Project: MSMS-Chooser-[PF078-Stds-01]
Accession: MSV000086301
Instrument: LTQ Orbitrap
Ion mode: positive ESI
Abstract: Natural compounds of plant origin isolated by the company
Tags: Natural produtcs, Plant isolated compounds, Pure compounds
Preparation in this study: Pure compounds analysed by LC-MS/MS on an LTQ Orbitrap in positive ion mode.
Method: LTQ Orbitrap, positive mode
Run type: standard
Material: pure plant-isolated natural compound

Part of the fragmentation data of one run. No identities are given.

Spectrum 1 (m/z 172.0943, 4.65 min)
m_z = { 172.0940,150.0138,148.9769,94.0322,122.0189,130.9662,107.9506,132.0028,136.1248,72.9375,112.1017,123.0734,71.1035,69.9856 };
abundance = { 100,19,14,13,7,6,4,3,3,3,3,2,2,2 };

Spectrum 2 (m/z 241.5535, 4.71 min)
m_z = { 84.9600,180.9840,162.9734,58.9611,198.9949,102.9703,56.9654,99.9873,181.9868,171.0380 };
abundance = { 100,85,43,27,10,7,6,5,5,5 };

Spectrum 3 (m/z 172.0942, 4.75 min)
m_z = { 172.0941,150.0138,94.0322,148.9771,122.0192,130.9659,165.9595,119.9121,124.8941,144.9657 };
abundance = { 100,17,16,13,9,4,3,3,3,2 };

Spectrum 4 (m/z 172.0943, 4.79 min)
m_z = { 172.0942,150.0137,94.0322,148.9768,122.0190,132.0036,89.9400,107.9502,104.0083,84.9597,128.9500,146.9611,55.9418,92.9502 };
abundance = { 100,24,19,11,7,5,5,4,4,3,3,3,3,3 };

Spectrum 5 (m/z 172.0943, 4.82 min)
m_z = { 172.0942,150.0140,94.0325,122.0193,148.9767,130.9662,128.9508,89.0706,166.9538,125.9614,63.0858,55.0630 };
abundance = { 100,21,13,9,8,6,4,3,3,3,3,2 };

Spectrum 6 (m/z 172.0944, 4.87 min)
m_z = { 172.0942,94.0321,150.0145,148.9768,122.0191,125.9612,128.9506,132.0034,89.9399,79.1116 };
abundance = { 100,17,13,11,5,4,4,4,3,2 };

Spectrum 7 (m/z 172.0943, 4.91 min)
m_z = { 172.0941,94.0323,150.0143,122.0190,148.9768,84.9600,107.9498,99.0032,130.1336,73.0697 };
abundance = { 100,18,14,8,8,4,3,3,3,3 };

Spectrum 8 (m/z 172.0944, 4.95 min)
m_z = { 172.0940,94.0323,150.0141,148.9766,122.0188,89.9398,107.9501,130.9666,80.9224,137.9661,53.0171 };
abundance = { 100,19,13,9,6,4,3,3,3,3,2 };

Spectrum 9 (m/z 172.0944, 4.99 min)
m_z = { 172.0942,94.0325,150.0142,148.9768,122.0193,130.9662,71.9844 };
abundance = { 100,15,11,10,8,4,3 };

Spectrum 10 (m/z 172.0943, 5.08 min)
m_z = { 172.0940,94.0321,150.0137,148.9763,122.0187,51.9285 };
abundance = { 100,20,14,7,5,2 };

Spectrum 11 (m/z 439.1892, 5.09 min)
m_z = { 116.9716,416.1718,357.1359,439.1885,309.1138,373.1298,307.0984,311.1310,325.1100,375.1445,358.1060,329.1402,195.0305,313.1475,270.0897,310.1105,223.9842,241.0386 };
abundance = { 100,76,38,24,23,16,14,14,14,12,12,11,10,9,9,8,7,7 };

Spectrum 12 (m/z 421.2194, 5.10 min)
m_z = { 393.1940,341.2664,375.1835,416.2119,398.2031,339.1635,135.0836,204.2292 };
abundance = { 100,81,30,19,12,7,6,6 };

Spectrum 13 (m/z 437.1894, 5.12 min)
m_z = { 414.1715,307.1136,92.0041,305.0993,437.1934,213.0087,325.1254,81.8922 };
abundance = { 100,33,13,12,12,8,7,7 };

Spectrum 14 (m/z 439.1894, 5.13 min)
m_z = { 116.9717,416.1726,357.1359,309.1149,375.1454,439.1895,373.1291,311.1299,313.1462,358.1062,329.1403,307.1008,195.0310,196.0391,323.0930,310.1101,372.0827,327.1265 };
abundance = { 100,74,38,29,27,23,19,19,15,12,10,9,8,8,6,6,6,6 };

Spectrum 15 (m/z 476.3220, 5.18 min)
m_z = { 427.2683,275.2001,335.2215,307.2262,247.2055,399.2738,219.1378,279.1581,367.2480,191.1427,303.1953,247.1333,265.1432,251.1642,339.2530,257.1899,453.1574,97.1018 };
abundance = { 100,63,55,43,40,40,39,30,18,14,13,11,10,9,8,7,6,6 };

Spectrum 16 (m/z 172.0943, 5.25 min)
m_z = { 172.0940,150.0144,94.0322,122.0192,148.9766,79.0848 };
abundance = { 100,14,14,6,6,3 };

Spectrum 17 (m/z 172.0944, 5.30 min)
m_z = { 172.0941,94.0323,150.0137,148.9770,92.0046,107.9506,158.8206 };
abundance = { 100,12,10,6,4,3,3 };

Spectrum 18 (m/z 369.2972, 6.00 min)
m_z = { 369.2975,293.1024,262.0314,55.8942 };
abundance = { 100,6,6,5 };

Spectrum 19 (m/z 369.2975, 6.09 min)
m_z = { 369.2968,92.0038,245.0919,86.0073,120.1171 };
abundance = { 100,15,7,7,7 };

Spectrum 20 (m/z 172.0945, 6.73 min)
m_z = { 172.0942,94.0322,126.1023,113.1067,155.1367,114.1106,57.0704,85.0766,66.0208 };
abundance = { 100,12,12,8,6,6,5,4,3 };

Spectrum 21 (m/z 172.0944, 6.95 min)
m_z = { 172.0941,126.1023,94.0323,114.1110,59.0611,96.0818,62.9925 };
abundance = { 100,24,16,7,5,4,4 };

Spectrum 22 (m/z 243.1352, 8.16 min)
m_z = { 161.0821,202.1083,220.1189,243.1349,179.0926,191.7757,65.0176 };
abundance = { 100,85,31,19,9,5,4 };

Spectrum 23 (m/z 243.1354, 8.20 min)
m_z = { 202.1085,161.0820,220.1194,179.0924,243.1359,120.0555,151.1816,92.0988,81.0787 };
abundance = { 100,100,30,14,14,8,5,5,5 };

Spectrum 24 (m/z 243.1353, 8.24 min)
m_z = { 161.0819,202.1084,220.1192,243.1353,92.0106,203.1156,95.0602,179.0915,163.0978,70.8938,83.8833,105.8987,63.0804,82.9324 };
abundance = { 100,92,35,17,12,7,7,6,6,5,5,5,4,4 };

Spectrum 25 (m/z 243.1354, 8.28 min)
m_z = { 202.1084,161.0821,220.1196,243.1347,120.0555,179.0931 };
abundance = { 100,93,36,20,10,10 };

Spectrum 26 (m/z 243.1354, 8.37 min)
m_z = { 202.1084,161.0822,220.1196,243.1352,120.0554,179.0928,129.0166 };
abundance = { 100,85,32,22,14,10,5 };

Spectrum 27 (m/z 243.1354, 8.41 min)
m_z = { 161.0821,202.1085,220.1191,243.1352,120.0556,166.0976,167.9587,141.1224,159.0153,73.0362,82.8840 };
abundance = { 100,94,31,21,17,6,6,6,5,4,4 };

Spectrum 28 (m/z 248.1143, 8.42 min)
m_z = { 124.0868,125.0905,107.9667,101.0033,90.9769,179.0918,161.0824,165.1140,83.0608,236.8717 };
abundance = { 100,38,12,8,7,6,6,5,4,4 };

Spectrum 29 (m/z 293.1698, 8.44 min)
m_z = { 293.1702,230.8740,288.8792,84.9600,232.9277,250.9381,270.8686,169.8812,158.9274,204.8943,189.1233,204.9325,186.8842,85.0763,269.9940,57.9355,202.8789,176.9379 };
abundance = { 100,73,46,44,41,32,25,22,20,19,17,14,13,13,12,12,12,10 };
